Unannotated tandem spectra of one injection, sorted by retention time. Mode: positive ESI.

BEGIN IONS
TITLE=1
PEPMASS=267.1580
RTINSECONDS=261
102.9816 15
121.0684 21
124.1115 15
138.1299 15
149.0961 25
152.0658 15
153.0898 16
169.0591 19
171.1213 18
176.1422 16
179.1443 25
206.1248 15
209.1307 19
248.1249 17
249.1155 15
249.1465 21
250.1413 18
267.1568 100
END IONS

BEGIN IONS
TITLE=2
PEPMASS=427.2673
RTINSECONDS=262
83.0429 18
93.0711 27
99.0423 31
109.0643 27
109.1002 21
175.1050 19
183.1022 17
209.1730 18
231.1728 19
234.1537 18
237.1598 21
241.1057 17
243.1862 17
251.1611 19
284.1502 17
344.2241 20
409.2254 32
427.2665 100
END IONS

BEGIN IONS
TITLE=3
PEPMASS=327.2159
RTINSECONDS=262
99.0435 100
137.0618 64
139.0766 68
163.1098 50
167.0721 58
173.1445 75
180.1031 54
191.1090 51
209.1454 50
249.1801 54
263.1940 59
273.1749 57
275.1968 67
292.2252 61
309.2067 64
310.2158 61
311.2242 68
327.2111 85
END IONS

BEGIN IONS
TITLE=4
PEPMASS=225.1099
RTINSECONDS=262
119.0835 24
125.0975 24
133.1015 26
147.1129 32
149.1344 23
164.0408 24
164.0739 24
167.1064 43
175.0910 27
177.0484 24
179.0672 26
196.1306 25
203.1076 26
207.0939 27
207.1409 64
209.1535 29
212.0698 24
225.1135 100
END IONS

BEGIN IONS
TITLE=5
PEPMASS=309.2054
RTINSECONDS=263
99.0783 34
113.0941 34
120.0872 26
135.0767 41
137.1014 28
141.0935 28
147.0791 30
163.1508 40
205.1229 30
247.0769 26
275.2020 52
290.2090 48
291.2014 39
293.1650 34
293.2088 29
307.1437 33
307.1894 40
309.2013 100
END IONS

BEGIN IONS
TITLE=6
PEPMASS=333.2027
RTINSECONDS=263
93.0663 30
95.0871 25
104.0719 25
107.0891 22
113.0919 25
125.0947 23
132.0919 29
137.0621 23
151.0990 39
185.1328 37
243.1210 27
267.1728 28
279.2086 27
293.2535 28
295.2349 23
297.1235 22
314.1631 24
333.2031 100
END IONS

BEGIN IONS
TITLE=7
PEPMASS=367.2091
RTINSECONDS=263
101.0599 15
119.0502 10
125.1058 15
125.1325 9
143.0850 9
160.1143 16
173.1288 9
191.1500 10
201.1562 11
207.1525 9
209.0724 11
229.1405 21
235.1221 9
255.0972 9
293.1241 10
313.2054 9
365.1967 23
367.2073 100
END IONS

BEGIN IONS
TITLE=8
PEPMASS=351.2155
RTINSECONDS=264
101.0610 28
139.0753 18
148.0813 15
183.1659 13
193.1632 13
219.1072 15
222.1251 13
225.1597 15
251.1212 17
259.1487 13
278.1529 13
315.1916 18
333.2074 28
335.2315 14
335.2757 21
349.1566 15
349.1969 82
351.2117 100
END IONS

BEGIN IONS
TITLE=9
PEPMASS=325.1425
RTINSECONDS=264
99.0435 27
107.0478 59
127.1127 31
133.0649 42
147.0780 38
170.1153 26
191.0700 35
216.1217 29
222.0214 27
249.1861 54
291.1922 34
306.1859 26
307.1887 37
308.1844 47
309.1841 47
309.2060 80
323.1815 30
325.1415 100
END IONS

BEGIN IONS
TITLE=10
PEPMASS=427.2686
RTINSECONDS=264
99.0458 78
109.1063 58
117.0905 89
121.0650 89
175.0738 62
227.1248 72
227.1667 65
233.1753 100
234.1686 60
247.1329 63
263.1324 71
275.1999 71
277.1416 75
283.1675 68
393.2715 59
409.2611 59
420.7875 57
427.2720 90
END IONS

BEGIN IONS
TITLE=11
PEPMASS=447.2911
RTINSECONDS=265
143.1086 7
155.0690 7
176.0979 5
189.0986 6
192.0921 5
195.1017 6
216.1511 6
221.1258 9
221.1574 6
227.1406 5
240.1296 6
261.1820 5
275.1968 6
335.1909 10
393.2193 8
411.2688 11
445.2585 5
447.2937 100
END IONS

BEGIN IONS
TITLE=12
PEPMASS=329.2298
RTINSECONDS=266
95.0496 15
107.0808 24
109.0612 21
149.1381 15
163.1165 17
167.1020 17
169.1315 13
184.1365 18
190.1295 14
193.1627 14
199.1462 19
269.1334 18
275.1955 16
277.1889 17
277.2070 14
313.2320 16
327.2132 18
329.2289 100
END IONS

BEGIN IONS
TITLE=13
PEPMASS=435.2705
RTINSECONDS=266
125.0977 7
153.0891 6
157.0847 7
181.0493 10
221.0865 7
227.1298 7
231.1242 10
377.1586 6
377.2593 6
402.2135 8
415.2429 6
417.2281 7
417.2568 6
419.1940 6
419.2529 7
419.2776 6
433.2565 17
435.2709 100
END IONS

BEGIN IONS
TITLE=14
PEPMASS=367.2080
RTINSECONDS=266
81.0683 35
99.0421 28
107.0829 25
128.0785 33
197.0951 38
219.1280 24
229.1459 24
267.1635 28
268.1583 27
285.1986 24
331.1855 27
349.1942 41
350.1951 45
351.2657 34
359.6826 25
365.1907 37
365.2175 25
367.2094 100
END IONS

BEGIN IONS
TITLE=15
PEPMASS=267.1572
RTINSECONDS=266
88.0457 16
91.0538 17
105.0695 28
109.1029 27
115.0731 16
121.0979 17
123.0331 16
129.0709 16
137.0664 24
139.1167 24
145.1135 18
147.1129 17
155.1061 16
163.0923 18
209.1003 16
250.1426 22
251.2030 23
267.1579 100
END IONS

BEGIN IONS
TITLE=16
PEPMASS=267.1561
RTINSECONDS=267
91.0556 9
95.0851 15
101.0666 9
107.0878 10
113.0601 9
123.1123 9
155.1110 17
157.0831 9
159.1179 9
167.1085 9
181.0973 8
184.0980 11
195.1849 8
209.1154 12
248.1716 11
249.1482 11
250.1470 9
267.1578 100
END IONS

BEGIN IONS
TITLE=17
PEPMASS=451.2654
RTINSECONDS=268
109.0667 10
143.1036 12
193.1262 11
209.0802 10
209.1510 11
251.1234 16
291.1579 13
309.1649 23
335.1822 32
349.1895 13
391.2357 10
393.2290 15
431.2355 11
433.2360 10
448.2883 10
449.2484 29
449.2930 21
451.2623 100
END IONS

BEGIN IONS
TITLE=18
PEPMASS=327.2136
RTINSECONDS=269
107.0846 34
123.0773 56
125.0928 45
133.1033 37
143.1025 39
149.0936 45
153.0942 52
155.1042 42
205.1236 39
209.1206 31
289.1838 43
290.1875 38
291.2001 55
308.2194 42
309.1978 39
310.1088 35
311.2105 38
327.2129 100
END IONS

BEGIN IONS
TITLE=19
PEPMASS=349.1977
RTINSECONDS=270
97.0965 12
133.0851 20
151.0864 9
157.0954 8
175.0696 11
176.1128 8
190.0946 10
195.1323 8
205.1209 9
233.1351 8
257.1926 10
277.2321 9
295.2218 12
305.2076 8
333.2039 9
333.2559 17
347.1856 14
349.1993 100
END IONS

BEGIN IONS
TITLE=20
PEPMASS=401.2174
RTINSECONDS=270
84.0804 29
119.0911 31
125.0965 43
157.0846 41
162.1084 28
173.1334 48
195.0986 31
227.1289 60
233.1199 29
245.1956 38
310.1371 28
351.2510 33
385.2298 45
393.1301 28
399.1882 36
399.2428 53
399.3036 86
401.2166 100
END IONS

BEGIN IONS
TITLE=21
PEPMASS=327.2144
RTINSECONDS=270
123.1183 37
126.1015 15
151.1071 23
172.0680 16
193.1154 42
213.1651 22
229.1364 16
263.1994 19
272.1651 19
291.1869 20
292.1999 21
293.2074 20
307.1884 17
308.1937 19
309.2029 33
317.2108 21
325.1715 25
327.2124 100
END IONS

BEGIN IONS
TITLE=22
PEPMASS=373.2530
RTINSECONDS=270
108.0518 6
109.1000 6
124.9766 7
130.0976 6
141.1247 6
162.1033 7
171.1066 6
183.1146 6
206.0845 6
210.1184 6
214.1153 6
215.1347 8
242.1512 6
335.2421 6
352.1656 7
362.7289 8
371.2360 13
373.2545 100
END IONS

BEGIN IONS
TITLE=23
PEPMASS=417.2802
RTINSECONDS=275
95.0529 7
121.0622 6
141.0565 7
159.0779 8
161.0945 8
166.0661 7
171.1006 7
189.1156 6
210.0892 6
227.1330 10
235.1292 9
249.1467 6
328.1820 8
333.1650 8
401.2162 8
415.2162 13
415.2553 25
417.2795 100
END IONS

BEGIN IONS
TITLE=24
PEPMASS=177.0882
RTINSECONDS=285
75.8934 2
133.0989 22
136.1159 19
141.0870 6
143.1109 13
151.0450 14
154.0850 15
160.0797 4
161.0597 22
177.0895 100
END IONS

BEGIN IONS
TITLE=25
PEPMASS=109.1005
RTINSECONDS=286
87.0077 48
96.0061 20
109.1003 100
END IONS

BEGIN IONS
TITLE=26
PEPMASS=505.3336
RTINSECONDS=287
131.0837 5
135.0774 4
137.1012 4
207.1333 4
227.1376 5
309.1963 4
317.1690 4
323.1482 3
323.1971 4
367.8877 3
417.2874 4
486.2366 3
487.2823 4
487.3475 4
489.2813 4
490.3195 4
503.3147 31
505.3348 100
END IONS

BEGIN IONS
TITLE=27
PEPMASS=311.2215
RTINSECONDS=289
97.0641 38
109.0660 38
127.1090 71
141.1296 51
143.0855 41
147.0742 49
155.1053 71
167.1027 35
171.0942 37
195.1421 52
273.1838 55
275.1607 35
275.1979 46
291.1917 42
293.2123 87
295.1923 55
309.2104 35
311.2187 100
END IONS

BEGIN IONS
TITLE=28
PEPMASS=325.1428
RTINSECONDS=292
107.0477 48
107.0846 20
117.0690 14
119.0919 14
133.0655 25
151.1115 14
155.1131 13
159.1100 14
177.0574 28
178.0586 20
179.0704 13
273.1911 13
289.1811 12
307.1854 23
309.2015 13
309.2206 14
323.1854 20
325.1420 100
END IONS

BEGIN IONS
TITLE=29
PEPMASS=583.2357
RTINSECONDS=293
143.0807 11
159.1187 10
164.0786 8
165.0872 10
201.1266 24
205.0839 10
307.1909 9
317.2099 10
343.1514 13
403.1798 11
463.1940 19
464.2005 16
523.2122 25
524.2122 21
580.3600 10
581.2841 19
581.3394 13
583.2366 100
END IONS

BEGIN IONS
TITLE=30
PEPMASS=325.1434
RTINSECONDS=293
103.0520 15
109.0647 18
125.0922 14
133.0666 14
147.0764 13
153.0587 15
157.0605 16
159.1177 14
162.0274 20
177.0506 27
178.0598 23
179.0612 20
245.0764 13
245.0842 17
261.0883 13
291.1912 15
309.2079 16
325.1428 100
END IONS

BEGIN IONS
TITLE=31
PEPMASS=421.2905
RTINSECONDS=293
155.1068 15
182.0534 11
184.0708 12
206.1329 12
250.1169 11
265.1807 13
267.1624 16
319.1505 13
361.2354 18
362.2403 15
386.2230 11
386.2816 12
401.2561 17
403.2784 14
419.2346 53
419.2723 33
419.3353 14
421.2892 100
END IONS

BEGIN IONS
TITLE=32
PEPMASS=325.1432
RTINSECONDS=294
109.0635 27
133.1035 24
139.0786 23
141.0904 35
151.0792 23
152.0704 25
167.1051 33
173.1276 34
178.0620 37
180.0633 28
189.1201 33
284.1765 25
285.2830 25
287.1953 31
306.2097 26
307.2425 27
310.8449 25
325.1422 100
END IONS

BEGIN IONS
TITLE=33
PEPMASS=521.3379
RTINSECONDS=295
91.0594 8
95.0540 8
100.0848 8
125.0934 9
141.0988 8
178.0839 9
205.0982 8
209.1518 9
313.1920 11
317.1565 9
343.1566 10
359.2034 8
419.2878 8
463.2083 8
504.3418 13
519.2861 14
519.3292 57
521.3417 100
END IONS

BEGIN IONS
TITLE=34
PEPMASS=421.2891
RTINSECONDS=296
109.1088 8
173.0978 7
193.1374 8
200.0783 7
213.1125 8
245.1445 8
275.1929 9
320.1706 8
320.6617 8
334.2126 7
349.1984 7
356.1614 7
401.2841 7
403.2862 11
404.2926 17
405.2187 9
419.2729 28
421.2879 100
END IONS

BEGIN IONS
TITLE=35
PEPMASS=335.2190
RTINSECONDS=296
81.0313 37
91.0561 60
135.1189 44
145.1022 45
147.1198 39
177.0956 45
182.1232 41
201.1621 53
237.2266 39
245.1520 40
247.1722 52
271.2000 42
287.1960 59
315.1945 65
316.2010 39
318.1674 43
333.2012 100
335.2148 99
END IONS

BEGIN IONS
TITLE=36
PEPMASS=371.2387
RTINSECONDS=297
81.0726 8
97.0630 10
135.0812 9
137.0989 9
139.0800 8
178.1212 10
185.1153 9
196.0998 9
203.7653 8
215.1887 8
221.1277 8
230.1490 8
281.1252 8
299.1211 9
300.1466 9
323.0877 9
353.2312 10
371.2407 100
END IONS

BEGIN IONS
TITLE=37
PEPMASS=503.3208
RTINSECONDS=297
89.0625 41
135.1159 45
143.1045 55
177.0920 48
189.1154 40
201.1312 82
223.1307 39
242.2444 38
277.1378 36
277.1923 41
299.1830 36
434.2537 44
455.1812 40
484.2706 40
501.2806 100
501.2975 74
501.3128 75
501.4522 40
END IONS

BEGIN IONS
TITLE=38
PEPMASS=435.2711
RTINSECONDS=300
125.0975 6
229.1486 12
242.1575 4
245.1378 12
249.1434 5
280.1537 4
319.1894 7
320.1868 6
336.1864 5
339.1630 5
362.2039 5
399.2371 8
400.2363 5
417.2216 5
417.2542 6
419.2401 5
433.2556 12
435.2708 100
END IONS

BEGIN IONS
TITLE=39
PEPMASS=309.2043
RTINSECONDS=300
91.0537 33
105.0625 31
155.1091 52
164.1194 31
179.1440 37
183.1012 38
189.1138 34
193.1190 46
223.1335 39
234.2780 31
260.1352 34
273.1875 37
275.1982 94
291.1978 83
292.1961 31
293.2112 100
307.1485 71
309.2017 72
END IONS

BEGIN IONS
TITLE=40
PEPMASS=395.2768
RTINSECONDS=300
93.0680 67
95.0152 66
99.0829 91
109.1009 98
119.0825 69
125.0977 74
137.1011 61
143.1064 100
155.1021 71
155.1425 80
165.1317 63
215.1698 91
377.2380 66
377.2660 89
377.3261 87
379.2183 74
393.2235 74
393.2606 70
END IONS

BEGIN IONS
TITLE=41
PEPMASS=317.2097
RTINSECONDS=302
93.0718 30
109.0978 43
121.1002 39
131.1017 31
137.0917 33
163.1097 41
191.1505 33
201.1579 36
212.1575 36
213.1708 32
214.1749 44
220.1351 33
233.1320 31
253.2057 38
255.1346 59
299.1969 33
301.2043 37
317.2084 100
END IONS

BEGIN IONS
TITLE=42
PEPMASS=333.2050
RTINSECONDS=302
89.0588 19
111.0802 15
133.0824 21
133.1034 22
171.1129 16
182.1043 15
201.1685 22
206.0958 15
213.1331 16
269.1866 25
279.2331 16
287.1998 24
288.1860 24
299.2085 19
313.2372 18
314.2660 15
315.1964 21
333.2029 100
END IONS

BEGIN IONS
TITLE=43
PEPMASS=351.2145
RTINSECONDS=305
95.0891 40
97.1023 41
107.0850 38
137.0921 58
138.0656 63
165.1044 39
167.1117 56
180.1383 38
221.1102 47
235.1801 42
249.2254 38
256.0890 38
261.2258 73
317.2028 43
333.2017 41
334.2159 43
349.2023 100
351.2121 89
END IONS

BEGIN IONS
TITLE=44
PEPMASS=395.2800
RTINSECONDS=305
109.1002 85
123.0791 88
129.0953 67
133.0888 78
183.1392 58
205.1323 91
209.1182 100
226.1973 55
273.1889 55
275.2021 56
280.1996 64
292.2263 56
329.1446 56
363.1600 55
377.2635 99
379.2589 82
393.2200 90
393.2634 98
END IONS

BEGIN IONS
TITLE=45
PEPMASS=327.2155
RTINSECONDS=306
119.0892 40
129.0704 40
130.0865 38
133.0716 39
139.0731 60
141.0918 52
149.0653 43
151.1177 74
171.1282 44
179.1047 61
267.2768 50
291.1952 88
292.2327 47
293.2073 49
307.1857 41
309.2073 40
311.2208 100
325.2107 66
END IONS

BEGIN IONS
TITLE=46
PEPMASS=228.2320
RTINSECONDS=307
95.0871 12
97.0630 13
97.1061 15
101.0938 13
109.1019 14
127.1113 29
147.1104 13
149.1356 14
151.1155 12
155.0763 21
167.1351 14
191.1343 15
204.1288 12
209.1558 24
209.2333 17
210.2381 13
211.1230 13
228.2296 100
END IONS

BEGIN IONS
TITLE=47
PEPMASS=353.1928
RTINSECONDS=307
96.0452 24
107.0839 33
113.0612 20
125.0618 21
127.1128 21
137.0896 26
150.1424 20
151.1111 21
167.1056 23
171.1169 30
185.1300 21
205.1184 22
225.1190 22
242.1980 22
319.1795 21
333.2028 44
351.2201 60
353.1933 100
END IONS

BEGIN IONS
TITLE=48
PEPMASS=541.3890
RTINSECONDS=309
109.0652 36
117.0914 77
140.0757 37
153.0551 33
175.1309 100
183.1149 41
191.1021 41
197.1366 33
225.1962 37
227.1581 42
359.2197 36
485.3118 36
523.3571 38
538.2916 45
538.3551 46
539.2097 83
539.3007 35
539.3627 51
END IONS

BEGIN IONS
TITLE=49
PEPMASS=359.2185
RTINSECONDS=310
95.0806 16
127.1128 20
137.0975 15
141.0943 16
167.1105 16
187.1290 16
191.0849 18
205.1241 23
215.1380 16
293.1002 15
298.1626 16
299.1658 19
313.2614 15
320.1997 15
341.2316 19
357.2034 45
357.2599 32
359.2195 100
END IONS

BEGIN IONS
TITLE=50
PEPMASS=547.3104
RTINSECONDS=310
109.0648 63
132.1124 46
171.1014 78
175.0962 59
213.1044 57
227.1274 93
245.1386 58
318.1527 47
359.2096 100
369.2206 61
373.2276 53
387.2221 43
387.2369 50
450.3293 46
511.2919 44
529.2971 73
544.3347 50
545.3510 54
END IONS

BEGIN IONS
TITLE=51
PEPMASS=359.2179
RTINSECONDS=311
135.0782 26
140.1113 25
165.0864 32
229.1128 26
259.0978 26
279.1355 26
287.9261 29
293.1718 27
295.1392 26
301.2098 26
309.1409 37
339.2121 39
341.1859 27
341.2227 42
343.9585 27
357.2023 46
357.2580 57
359.2208 100
END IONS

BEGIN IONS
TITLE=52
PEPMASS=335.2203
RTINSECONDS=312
133.0939 6
147.1201 7
167.1042 6
194.1191 10
201.1655 7
253.1938 7
269.1997 7
271.2015 6
280.2226 6
287.1990 10
288.1984 6
289.2106 8
297.2484 7
299.2022 7
317.2046 8
318.2171 6
333.2071 7
335.2196 100
END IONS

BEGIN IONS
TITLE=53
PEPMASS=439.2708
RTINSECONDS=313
97.0999 26
107.0857 52
109.0981 30
111.0881 26
121.1001 38
123.0462 35
133.0872 37
159.1180 29
171.0990 26
221.1514 27
289.1787 26
308.2289 24
345.1945 26
423.2834 24
423.3252 27
437.2431 27
437.2907 29
439.2696 100
END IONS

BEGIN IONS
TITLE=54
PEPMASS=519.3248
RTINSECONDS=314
91.0538 13
99.0446 21
121.0644 13
131.0838 15
134.1086 14
189.1180 15
226.1176 13
259.2210 13
277.1908 17
333.2100 19
335.2067 18
443.3030 20
473.2567 13
498.3054 16
502.3273 16
503.3145 22
517.3156 43
519.3239 100
END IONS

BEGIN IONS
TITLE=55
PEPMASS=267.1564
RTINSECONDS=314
93.0662 14
99.0817 16
101.0579 13
109.1002 12
119.0849 12
125.0922 13
134.1033 13
138.0948 13
141.1321 13
161.1028 13
163.1203 13
167.1087 14
220.0884 14
248.1374 13
249.1440 17
251.0710 15
251.1718 24
267.1568 100
END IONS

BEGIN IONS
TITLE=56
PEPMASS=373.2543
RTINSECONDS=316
94.0700 13
109.0647 15
131.0791 11
135.1227 17
139.1151 15
147.0813 12
163.1404 12
175.1118 17
202.1592 12
231.1543 12
245.0837 12
261.2266 13
281.1560 15
317.2074 19
335.2313 15
357.2649 12
371.1761 15
373.2560 100
END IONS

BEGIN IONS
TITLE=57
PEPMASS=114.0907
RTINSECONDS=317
99.1720 7
114.0909 100
END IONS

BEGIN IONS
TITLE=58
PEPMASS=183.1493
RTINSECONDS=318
97.0984 17
97.9623 13
99.0416 14
109.0630 13
119.0894 28
123.0839 13
141.9317 18
141.9649 16
148.0743 13
155.1146 19
156.1396 88
157.1428 19
159.0505 14
164.1072 14
165.0930 24
167.0645 14
176.1028 14
183.1474 100
END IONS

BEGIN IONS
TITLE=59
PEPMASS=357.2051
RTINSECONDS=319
119.0894 26
123.1209 22
126.1063 29
155.1035 21
159.1124 28
162.0735 23
170.1001 21
175.0780 23
179.1068 21
245.1746 20
277.2184 26
314.2588 23
337.1851 26
348.2047 20
355.1983 29
355.2249 44
355.2853 47
357.2043 100
END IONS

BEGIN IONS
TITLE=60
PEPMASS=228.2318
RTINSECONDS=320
81.0674 12
95.0542 12
109.1036 16
112.0774 10
121.0609 10
126.0929 10
133.1073 11
146.1116 11
164.1071 10
165.0942 10
166.0843 17
171.0790 11
192.1502 10
196.1007 10
209.1509 12
210.1145 10
210.2413 10
228.2323 100
END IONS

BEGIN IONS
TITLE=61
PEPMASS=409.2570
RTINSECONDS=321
91.0558 25
95.0852 18
99.0448 14
107.0829 18
109.1044 23
119.0893 15
127.0838 15
141.0968 14
183.1204 14
193.1582 14
207.1358 18
209.1551 19
299.1558 15
392.2237 13
393.2792 19
407.2365 18
407.2820 16
409.2602 100
END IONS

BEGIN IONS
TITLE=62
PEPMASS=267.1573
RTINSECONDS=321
101.0220 12
109.0986 11
135.0929 13
172.1076 12
177.1543 11
185.1275 11
191.1043 14
195.1435 11
207.1452 11
209.1154 17
211.1791 12
224.8985 15
249.1396 16
255.1354 12
259.1427 12
264.1916 11
265.1781 11
267.1578 100
END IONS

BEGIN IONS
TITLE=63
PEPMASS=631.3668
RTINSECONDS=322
135.0836 43
189.1212 38
191.1051 53
227.1293 100
265.1411 53
319.1854 42
387.2380 44
388.2455 59
407.2415 49
415.2420 53
425.2469 38
435.2378 41
445.2375 61
453.2468 40
577.3311 43
595.3468 93
613.3570 52
629.3364 78
END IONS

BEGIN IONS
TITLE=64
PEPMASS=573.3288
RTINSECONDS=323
123.0772 34
125.0939 55
127.1106 38
141.0884 33
170.1129 45
227.1243 100
243.1177 56
245.1341 52
279.2652 33
385.2170 38
387.2276 38
413.2122 78
414.2444 59
414.3975 32
415.2287 40
555.3278 80
556.3260 36
571.3259 64
END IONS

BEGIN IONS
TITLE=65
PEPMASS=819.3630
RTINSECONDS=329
95.0473 76
131.0829 46
143.0824 46
169.1005 67
181.0965 45
193.1205 44
195.1087 39
225.1219 42
279.1772 100
281.1591 42
339.1969 99
340.2018 40
399.2098 61
459.2379 49
519.2637 46
537.2720 47
639.3035 67
699.3242 93
END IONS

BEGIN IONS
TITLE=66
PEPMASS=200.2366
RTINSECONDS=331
95.0830 7
105.0678 9
123.0835 8
131.0835 7
137.1336 7
141.1247 8
142.0970 7
153.1214 7
157.0629 9
159.1377 8
160.1375 7
165.0656 9
181.0769 8
182.0561 8
182.9639 8
183.1011 14
183.1710 7
200.2354 100
END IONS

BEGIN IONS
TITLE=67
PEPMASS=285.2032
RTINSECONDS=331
85.0658 11
93.0699 11
95.0842 14
111.0817 12
115.0515 11
123.0769 10
159.1177 11
167.1038 13
175.1484 12
186.1101 12
208.1157 11
210.0619 10
210.2255 17
225.0797 13
249.1819 16
267.2436 12
268.2318 10
285.2011 100
END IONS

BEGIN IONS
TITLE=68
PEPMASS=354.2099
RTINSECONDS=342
91.0540 20
92.0581 9
105.0713 13
141.0894 8
171.0143 13
185.0225 17
199.0415 9
289.1414 6
295.1744 6
296.1830 6
313.1837 68
314.1848 11
315.1757 9
319.2251 8
331.1937 100
332.1970 25
337.2368 10
352.2368 6
END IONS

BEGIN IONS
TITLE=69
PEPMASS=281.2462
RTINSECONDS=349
81.0672 58
95.0896 47
109.1030 66
119.0934 52
133.0991 76
135.1143 66
137.1313 57
149.1335 49
155.1392 64
163.1489 47
167.1395 45
179.1418 45
203.1718 56
207.1709 51
223.1335 48
245.2234 47
263.2324 100
265.1775 53
END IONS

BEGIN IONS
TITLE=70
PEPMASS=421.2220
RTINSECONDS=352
81.0708 4
89.0584 4
111.0797 6
132.0689 4
133.0830 6
178.0999 4
189.1714 4
199.1442 4
213.1102 5
221.1414 6
241.1224 4
249.1717 6
299.2551 4
307.1861 4
341.2664 100
342.2692 28
413.2686 4
421.2210 14
END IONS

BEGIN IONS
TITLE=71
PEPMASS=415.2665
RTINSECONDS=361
95.0888 8
107.0822 12
109.0988 8
111.0460 7
111.0816 7
119.0875 8
142.0995 8
144.0590 7
185.0781 7
193.1624 7
199.0925 7
209.1467 13
343.2224 8
351.2597 7
396.3071 10
399.2674 12
413.3107 11
415.2668 100
END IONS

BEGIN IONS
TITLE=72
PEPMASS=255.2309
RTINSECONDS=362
97.1015 52
99.0473 48
107.0834 89
109.1055 64
111.0844 50
125.0956 55
125.1322 54
137.0941 51
140.1048 87
149.1318 84
163.1449 50
167.1433 59
181.1556 67
200.1656 54
209.1180 56
219.2104 100
237.2214 62
255.2292 100
END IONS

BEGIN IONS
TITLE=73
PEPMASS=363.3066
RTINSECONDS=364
95.0502 42
121.1011 68
133.0867 71
133.1018 50
141.0896 43
191.1069 49
193.1609 53
195.1233 75
197.1230 43
201.1572 45
223.1714 53
235.2074 51
258.2641 42
276.2257 42
327.2715 53
345.2827 73
347.7295 66
363.3093 100
END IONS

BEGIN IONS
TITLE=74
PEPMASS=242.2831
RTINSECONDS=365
93.0739 10
99.0856 15
107.0829 9
123.0794 9
141.0896 13
163.1457 9
170.1128 10
183.1445 10
187.1073 10
205.1555 9
207.1451 13
215.1293 10
223.1635 13
225.1130 15
225.1399 10
225.1898 14
226.1882 18
242.2827 100
END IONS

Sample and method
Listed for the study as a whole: Homo sapiens, environmental samples
Acquired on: maXis
Preparation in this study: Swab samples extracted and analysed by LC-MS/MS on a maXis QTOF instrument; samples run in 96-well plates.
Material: house wall surface
Data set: Amazon skin and environmental samples
Tags: Amazon, skin, environment
